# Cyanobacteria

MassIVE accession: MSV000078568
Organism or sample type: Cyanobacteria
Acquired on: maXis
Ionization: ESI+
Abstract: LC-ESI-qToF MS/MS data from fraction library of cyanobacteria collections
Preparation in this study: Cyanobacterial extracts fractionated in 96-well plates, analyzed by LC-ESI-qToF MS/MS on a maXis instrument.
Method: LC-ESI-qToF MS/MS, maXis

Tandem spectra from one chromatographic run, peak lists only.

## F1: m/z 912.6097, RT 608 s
m/e: 522.5958,523.5991,524.6030
RA: 999,424,104

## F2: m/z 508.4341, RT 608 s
m/e: 122.0959,135.0430,205.1979,211.1499,242.2813,242.9265,256.2948,271.3122,272.9503,284.3307,303.2657,308.8848,308.9128,309.1887,312.2304,318.7837,367.2148,371.1685,374.8735,471.8542,475.2796,490.4002,505.2029,505.2819,505.3201,505.3909,506.0486,506.3631,506.4919
RA: 999,734,481,433,457,626,566,445,650,469,433,445,445,493,421,457,493,469,505,433,578,505,602,505,578,517,433,361,457

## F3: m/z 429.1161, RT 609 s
m/e: 109.1011,113.0979,127.1124,131.0925,133.1075,159.1185,172.1183,185.1190,199.1515,226.9518,227.9578,247.2102,257.2059,259.0539,267.2707,273.2958,287.2506,295.0911,303.9975,329.2794,348.2860,362.9278,369.6711,372.3428,386.2324,390.2083,393.3695,393.4068,396.4044,397.2291,398.3685,411.3905,412.4233,426.7674,427.2421,427.2802
RA: 246,66,148,83,68,63,75,68,69,999,58,63,74,69,58,80,66,88,74,60,72,65,61,61,63,71,89,60,63,69,65,95,69,146,174,65

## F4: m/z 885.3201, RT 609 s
m/e: 226.9485,301.1443,362.9286,381.3009,411.3106,413.2637,414.2740,493.5591,494.5655,495.2985,495.5695,496.3031,498.3073,639.2776
RA: 60,49,52,42,62,370,121,47,237,999,116,433,50,40

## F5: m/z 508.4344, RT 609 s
m/e: 107.9682,130.0056,166.0940,170.1112,172.1156,180.9889,195.1002,243.1252,244.2934,254.3003,256.2952,270.3148,273.1379,285.7584,300.9553,313.1385,316.7938,318.7848,341.2340,352.8931,355.2597,374.8661,404.1761,419.2203,433.0929,441.0934,441.2982,443.8394,467.3351,471.1119,483.2349,505.3669,505.7982,506.2931,506.3756,506.5656
RA: 842,557,871,614,543,585,628,600,557,771,771,999,714,585,614,700,557,685,543,543,528,628,856,742,685,700,642,543,557,600,742,785,543,700,642,800

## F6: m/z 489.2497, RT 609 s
m/e: 168.0876,216.9437,218.9237,219.1711,220.9542,249.0628,261.1625,284.9143,288.9259,291.1884,295.2005,305.1298,343.2625,355.2559,358.1424,361.1891,362.1927,363.8023,365.1587,413.2662,414.2655,431.2685,448.2946,453.2717,453.7888,473.3169,474.3130,486.2700,486.4996,487.3217,487.4961,489.2554
RA: 118,100,98,90,108,154,126,113,103,198,126,177,103,108,128,216,100,92,113,999,185,92,126,98,98,216,105,126,77,275,136,100

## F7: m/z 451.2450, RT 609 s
m/e: 154.9887,175.0258,185.1334,189.0166,256.1124,323.2300,371.1649,393.2963,413.2648,413.3194,414.2684,448.2740
RA: 47,48,53,47,42,47,49,44,999,59,150,41

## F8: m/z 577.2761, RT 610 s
m/e: 113.0979,132.9904,173.1563,183.1693,199.1655,222.1301,223.2020,226.9563,227.9573,229.1546,282.7421,291.1925,292.1988,306.8967,309.2406,310.2352,314.8910,372.1738,374.8814,439.2688,440.2787,442.2937,457.3183,493.1410,507.1317,519.4272,526.4125,536.4084,541.3560,573.3514,575.2834,575.3244,575.3788,575.4139
RA: 100,103,110,134,110,110,100,118,113,121,108,999,305,216,444,108,105,142,105,108,103,129,116,103,118,121,105,116,142,110,121,129,260,208

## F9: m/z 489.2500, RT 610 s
m/e: 123.0381,127.0098,151.1455,161.0977,175.0784,240.1771,243.1159,250.1506,268.3018,274.9728,275.1082,291.1924,317.1161,334.1724,366.1861,413.2634,413.2991,414.2675,418.8821,419.1795,425.2599,431.2767,443.0222,452.8100,453.2123,472.3387,486.5023,487.1229,487.2892,487.4996
RA: 666,608,521,637,565,521,579,651,709,681,579,434,550,565,521,984,999,593,753,550,681,681,681,521,521,507,666,695,434,478

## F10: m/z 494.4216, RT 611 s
m/e: 157.0842,158.9604,172.1130,196.1411,199.9751,226.9504,242.2974,251.2061,288.9225,296.0250,346.8111,387.2303,396.1552,397.3439,407.1982,414.2713,418.3773,424.2387,429.2417,429.3035,447.9027,455.3030,460.4900,471.8025,475.3840,491.4085,491.5337,492.2737,492.3960,492.5538
RA: 316,374,308,383,333,999,491,416,400,308,333,308,400,366,300,325,341,300,341,308,341,325,300,316,325,333,308,341,216,316

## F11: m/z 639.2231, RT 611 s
m/e: 158.9670,181.9512,213.0773,218.9207,229.0040,235.1551,283.2649,291.2170,291.9000,311.2994,325.2725,327.1559,327.2351,333.2677,355.2596,362.9287,363.9162,366.3575,430.9250,437.8727,437.9144,505.9593,537.3260,548.1697,559.3477,567.3442,569.3149,574.8915,576.1901,579.1794,617.4441,635.4787,636.1868,636.8395,637.4415,637.5914
RA: 616,510,404,478,489,531,935,489,616,489,393,414,542,924,542,425,436,446,999,542,500,521,425,414,446,414,595,446,457,489,446,436,414,478,882,425

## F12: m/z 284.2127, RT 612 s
m/e: 82.1078,158.0009,170.1916,174.0578,205.0298,230.8658,238.2534,261.8961,266.2853,267.2889,282.0932
RA: 999,944,962,685,666,759,703,851,851,722,666

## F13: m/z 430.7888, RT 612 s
m/e: 90.9819,105.0702,109.1022,133.0822,151.0256,158.9664,177.1038,184.0672,184.8997,209.0788,226.9519,227.9572,228.9558,229.0702,243.1438,267.0872,277.1749,289.2878,292.9174,296.9090,305.1956,310.2780,311.2971,320.8641,327.1990,362.2438,364.9303,389.2848,394.3861,397.2411,416.2595,428.2871,428.3610,429.1735,429.2138,429.2498
RA: 58,59,152,60,73,375,52,49,58,70,999,65,49,56,58,67,67,56,62,69,73,59,93,76,58,60,70,51,72,65,73,65,59,56,63,55

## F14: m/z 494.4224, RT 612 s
m/e: 137.0485,158.9637,226.7749,226.9507,243.2927,245.1119,247.1256,268.2952,283.1270,283.1973,288.9224,294.9406,298.1687,334.7983,344.2585,352.1046,362.9297,363.1648,409.2165,417.2300,419.3791,424.9028,451.8026,453.7716,455.1206,455.3166,462.4991,463.2697,465.6929,491.3900,492.3148,492.3638,492.5527
RA: 486,312,357,889,431,422,339,458,348,422,623,330,357,330,504,394,706,385,596,357,578,357,385,367,330,302,431,440,449,357,632,330,999

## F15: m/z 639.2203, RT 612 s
m/e: 142.0793,165.0850,167.0005,226.9512,228.9558,254.2399,258.1513,261.1302,283.2609,284.2666,298.9286,309.2487,325.1719,333.2738,358.2929,362.9281,375.2029,434.0043,478.1735,493.0745,553.3056,554.3135,555.2510,561.1516,568.2967,569.3135,574.0948,578.4420,581.4228,635.3988,637.4069,637.4713
RA: 599,574,549,312,450,500,574,787,400,450,587,450,462,737,587,512,450,587,562,637,437,549,525,450,387,999,437,487,500,462,525,337

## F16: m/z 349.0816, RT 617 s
m/e: 100.0766,203.1798,289.1604,294.2654,346.2974,347.1372,347.1737,347.2694
RA: 464,440,464,607,440,999,440,357

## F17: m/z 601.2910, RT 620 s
m/e: 122.0891,158.9714,171.0659,185.1333,226.9535,269.9157,362.9277,379.0676,386.2380,395.0601,403.2303,415.2427,435.1805,437.1754,437.2878,441.1622,441.2458,441.2918,446.2848,465.3818,473.2841,515.7579,517.3409,522.6002,533.0010,535.2730,559.1855,565.8310,593.4740,597.4632,597.8744,598.3953,598.5120,598.5510,598.8967,599.4379
RA: 439,836,530,540,540,377,418,418,377,387,357,357,408,622,520,479,469,459,500,418,377,439,377,418,408,459,418,377,418,449,398,826,520,367,999,449

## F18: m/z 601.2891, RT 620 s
m/e: 102.0649,129.9898,146.0876,158.9716,184.8863,216.9203,226.9540,250.1759,252.8743,255.2310,287.2878,298.3271,306.2710,329.2506,345.1382,362.9868,401.9349,417.2507,430.9177,430.9505,465.2168,473.3428,533.2883,533.4216,536.4363,543.3954,559.5739,563.5352,567.8802,598.3594,598.3939,598.5052,599.3072,599.3463,599.4115
RA: 779,909,623,571,454,454,454,597,454,701,740,519,454,493,545,519,571,480,454,571,454,545,506,519,493,467,675,766,454,506,480,558,402,999,805

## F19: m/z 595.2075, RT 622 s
m/e: 134.9992,140.9570,173.0801,177.1142,184.8857,217.1017,225.1053,226.9482,237.2314,247.2067,271.1481,293.1352,294.9403,307.1453,309.8857,329.2898,346.1772,347.2625,388.8645,412.7699,456.8285,509.2765,509.9279,518.2571,525.2900,547.3447,562.3458,563.3784,579.3799,579.4760,581.1728,592.6129,593.2953,593.3317,593.3795,593.4739
RA: 288,264,258,247,294,270,258,323,282,323,258,300,253,253,258,264,276,241,247,241,505,282,253,364,611,411,305,276,253,447,288,241,258,335,264,999

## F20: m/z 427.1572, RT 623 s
m/e: 138.1361,158.9634,170.1525,172.0788,201.1500,226.9521,233.1814,241.1492,288.9254,294.9471,309.2658,311.2901,342.2046,360.1406,361.2101,410.8238,424.2722,424.3282,424.3857,424.4889,425.1485,425.1888,425.2530,425.3521,425.3906,425.4903
RA: 70,270,71,68,79,999,58,79,55,56,67,59,59,77,68,67,71,59,62,252,70,52,175,55,62,58

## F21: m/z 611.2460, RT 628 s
m/e: 113.0618,122.0950,158.9686,167.0621,173.1220,173.1508,181.0903,200.9532,207.1035,226.9492,243.1808,284.2697,301.1482,337.1377,379.9105,401.9382,446.9971,447.9148,472.8269,472.9236,474.9596,523.6166,539.2875,539.3430,540.9108,542.4624,569.7349,570.5047,576.3661,592.4723,608.4490,608.4928,609.2621,609.3340,609.3815,609.4379
RA: 591,408,581,377,500,408,459,714,489,999,561,591,418,387,469,479,418,510,387,428,398,398,530,377,428,377,418,377,398,581,408,611,530,418,815,734

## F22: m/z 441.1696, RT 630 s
m/e: 121.1032,226.9546,238.9110,241.1092,269.2411,327.3031,338.1454,365.0099,371.1591,372.1542,374.1994,375.1894,377.2274,399.2697,438.2365,438.5020,439.2498,439.2793,439.3326
RA: 369,648,423,468,414,315,315,567,576,369,351,540,333,522,630,459,540,999,702

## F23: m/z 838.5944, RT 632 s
m/e: 158.9638,185.8964,226.9512,269.0645,270.9742,294.9366,320.8671,327.0400,333.2010,353.9211,356.1596,362.9246,363.9305,392.1635,395.1682,421.3203,430.9218,444.8451,467.5448,471.2743,474.9535,498.8974,547.3395,559.3323,566.8802,601.1837,606.8962,659.2080,660.3172,686.4302,702.2504,702.8687,737.4330,770.8432,771.4804,771.5396
RA: 80,85,999,83,89,85,81,87,85,81,80,122,85,116,81,83,202,80,89,91,81,258,87,81,217,81,85,101,87,91,85,208,80,124,310,83

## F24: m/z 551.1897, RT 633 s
m/e: 130.1621,155.0703,185.0727,206.1567,207.8890,209.0441,213.0741,227.2065,247.0954,293.2135,298.3486,299.2966,315.1803,322.3526,331.2246,340.3620,353.1454,354.1610,355.1354,409.3046,463.2907,464.5209,470.4197,474.3383,475.3357,479.5317,481.2595,482.2679,485.3119,503.2408,515.3770,548.3461,548.4390,548.8547,549.3011,549.4511
RA: 382,283,319,312,283,276,276,305,312,340,368,290,319,319,297,999,283,297,312,305,283,312,283,305,297,361,801,305,283,283,333,340,517,361,305,871

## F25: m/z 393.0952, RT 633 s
m/e: 158.9627,184.8881,204.0989,226.9536,256.9726,293.0942,295.0975,317.2763,323.1687,334.3357,349.1790,349.2609,362.2056,391.1985
RA: 999,328,320,360,416,336,336,368,344,328,392,336,408,496

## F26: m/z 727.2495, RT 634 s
m/e: 129.9873,184.8860,200.9526,226.9517,227.2065,247.1879,253.8812,262.1568,263.1276,274.9692,288.2021,299.0591,301.2208,317.9171,321.8643,333.9392,386.2358,394.1881,441.2951,447.1612,456.8263,498.9065,521.1651,546.4930,564.4747,592.8550,605.9020,622.5222,657.3672,664.2612,685.4347,685.9304,686.4358,723.3805,725.4105,725.4930
RA: 410,779,390,999,440,420,420,479,500,550,410,400,470,430,540,420,450,510,420,450,430,550,489,430,410,380,400,390,550,400,640,400,520,440,500,400

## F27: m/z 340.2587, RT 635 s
m/e: 44.9828,150.1340,152.9463,158.1181,173.0119,221.1371,298.3056,301.3068,321.3180,326.1732,326.7378,338.2035
RA: 704,999,802,802,622,786,638,573,573,753,770,688

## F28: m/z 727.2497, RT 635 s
m/e: 125.0547,158.9601,170.9580,226.9500,242.9385,243.1278,252.8802,268.9633,269.9400,271.1675,271.8922,291.9368,292.1340,296.2915,306.9088,311.1653,316.1806,320.8615,352.1002,387.1902,420.8670,421.8883,430.8667,441.3014,446.2481,487.8160,524.8174,525.8179,529.3237,537.7308,551.5096,672.5077,683.6072,685.4318,686.4320,725.5384
RA: 294,237,268,818,275,300,687,250,244,331,244,281,262,306,325,237,244,256,237,306,312,287,294,312,281,244,375,325,262,250,256,256,268,999,456,244

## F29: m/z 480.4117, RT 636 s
m/e: 256.2942,391.1667,413.2576,441.2966,442.2993,480.4071
RA: 66,42,71,999,300,58

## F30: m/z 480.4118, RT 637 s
m/e: 125.1059,133.0957,136.1319,147.0436,185.0401,209.0352,226.2564,228.2754,242.2784,243.2892,256.2997,265.9582,275.9367,284.3299,285.0215,303.2617,367.2638,378.1242,413.2721,437.2224,439.2819,441.2956,442.3009,443.3022,445.2398,459.3015,465.3830,465.5075,466.5299,474.3076,477.3201,477.3591,478.2746
RA: 64,57,47,46,49,53,78,70,55,45,46,40,47,54,49,78,42,45,55,40,57,999,287,41,40,46,45,42,40,41,57,45,50

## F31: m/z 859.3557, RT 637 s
m/e: 315.1519,441.2959,442.3026,443.3017
RA: 53,999,326,94

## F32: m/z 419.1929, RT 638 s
m/e: 71.9972,109.1020,123.9357,127.1509,149.0240,161.0948,161.1504,167.0311,168.0305,173.1324,202.1333,217.1605,217.2012,270.7417,275.1676,283.0963,293.1717,296.1134,311.2426,350.9511,354.2806,358.2320,376.3038,393.0468,397.2756,419.1909
RA: 100,89,96,214,999,98,87,137,96,96,102,216,89,105,122,83,236,83,133,89,113,122,89,89,116,102

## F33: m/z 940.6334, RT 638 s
m/e: 226.9522,301.1894,430.9134,441.3017,522.5953,523.5974,524.6041
RA: 112,40,90,48,999,399,137

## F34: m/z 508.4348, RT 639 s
m/e: 155.0751,156.0730,217.0664,231.0651,256.2983,281.3013,284.3300,304.9762,308.8879,308.9194,353.9100,356.9226,369.8924,380.8496,391.8642,394.8757,411.3522,421.2266,429.4554,437.2343,438.2343,441.1469,441.2971,442.2980,442.8706,445.8196,459.2132,469.3239,471.0931,489.2985,505.2867,506.2315,506.3479,506.4001
RA: 84,80,80,105,82,84,86,99,84,90,86,78,92,97,80,80,95,86,82,123,148,90,999,351,84,78,90,82,129,78,88,97,150,121

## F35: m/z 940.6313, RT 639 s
m/e: 226.9496,441.3007,442.2982,522.5952,523.5984,524.5983
RA: 122,73,52,999,380,51

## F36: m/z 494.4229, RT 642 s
m/e: 93.0721,158.9668,198.9515,208.0809,226.9508,227.1131,242.2888,255.0140,270.3127,270.3356,283.2568,317.0762,336.9272,344.8265,359.2267,395.1639,404.2788,412.1876,424.9058,426.6962,427.2760,427.3213,430.9159,437.2345,447.7624,452.4702,471.8022,471.8659,477.0415,491.3054,492.2561,492.2914,492.5489,492.7925
RA: 421,999,272,401,829,258,347,299,258,265,326,285,367,285,299,319,299,279,313,292,285,285,313,326,272,299,306,319,279,313,347,374,795,347

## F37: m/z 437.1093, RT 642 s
m/e: 129.9893,173.1270,184.8924,243.2859,252.8767,300.9594,320.8546,321.1469,364.3097,371.1613,375.2734,398.2556,419.2272,434.1648,434.2982,435.1935,435.2023,435.2519,435.3718
RA: 756,512,564,512,999,461,640,550,743,845,564,474,487,525,871,448,423,653,448

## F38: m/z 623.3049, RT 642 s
m/e: 107.0064,135.0080,135.1167,138.0330,152.1474,181.1195,181.1597,226.9500,231.1253,235.1310,251.1612,293.2135,308.8945,337.2341,338.8550,353.0490,375.1539,381.2601,409.3764,420.8733,435.1730,451.3362,461.4371,465.3560,489.9188,505.2552,516.3100,521.3719,523.3763,565.1547,583.4960,604.5989,608.3723,619.5092,620.4135,621.4229
RA: 402,445,467,510,402,412,467,402,412,423,467,630,510,901,434,445,434,630,500,619,500,445,456,489,412,412,456,999,467,445,412,423,445,543,445,836

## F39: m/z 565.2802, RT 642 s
m/e: 144.0760,150.1279,157.9154,158.9622,184.8947,226.9503,241.0932,249.1500,279.2454,287.2570,288.0057,291.1924,294.9347,296.0824,309.2368,338.2069,362.9246,363.9302,409.2154,427.2760,430.9207,432.9135,434.9202,439.1924,441.2927,463.3363,475.3479,480.3549,482.1753,520.5692,522.5507,536.6696,562.4014,562.4358,563.3726,563.4415
RA: 184,144,137,218,141,694,181,148,154,174,158,151,238,144,154,151,999,268,144,151,409,154,184,184,215,265,148,151,171,158,201,194,275,154,191,174

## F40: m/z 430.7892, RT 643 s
m/e: 90.9762,141.0681,158.9641,167.0673,183.9617,184.8927,197.9724,208.1875,226.9510,227.9532,228.9511,269.8194,270.2903,295.2275,295.9254,296.9156,311.2997,362.9202,411.3584,415.2472,427.2614,428.2767,428.3387,428.3676,429.1823
RA: 86,96,323,75,103,100,75,92,999,98,68,77,83,103,75,73,54,69,124,139,62,75,73,68,86
